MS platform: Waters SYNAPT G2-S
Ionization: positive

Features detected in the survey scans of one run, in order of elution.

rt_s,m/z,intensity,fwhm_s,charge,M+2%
568,694.545,2.9e2,18,-,-
568,440.268,2.6e2,4,-,-
569,818.615,1.4e3,5,-,-
569,283.263,1.2e3,5,-,-
569,465.318,8.2e2,5,-,-
569,414.430,7.9e2,5,-,-
569,483.368,7.2e2,5,-,-
569,355.132,6.8e2,6,-,-
569,339.157,6.6e2,7,-,-
569,439.425,6.6e2,5,-,-
569,533.342,6.4e2,8,-,-
569,486.503,5.9e2,4,-,-
569,810.755,5.4e2,24,-,-
569,635.279,5.4e2,8,-,-
569,612.472,4.7e2,14,-,-
569,841.668,4.6e2,7,-,-
569,350.255,4.3e2,14,-,-
569,716.551,3.8e2,9,-,-
569,768.544,3.7e2,9,-,-
569,488.393,3.6e2,6,-,-
569,843.673,3.6e2,8,-,-
569,735.509,3.6e2,8,-,-
569,795.636,3.5e2,21,-,-
569,441.322,3.3e2,9,-,-
569,720.536,3.2e2,12,-,-
569,701.526,3.0e2,17,-,-
569,411.309,3.0e2,8,-,-
569,679.457,2.5e2,9,-,-
569,839.664,2.5e2,12,-,-
570,750.605,4.9e2,27,-,-
570,724.519,4.3e2,14,-,-
570,815.656,4.3e2,20,-,-
570,371.105,3.9e2,9,-,-
570,517.336,3.8e2,5,-,-
570,334.338,2.8e2,6,-,-
570,830.675,2.6e2,10,-,-
572,730.566,1.5e3,6,1,-
572,826.623,4.1e2,30,-,-
572,703.547,3.8e2,24,-,-
572,719.520,3.5e2,14,-,-
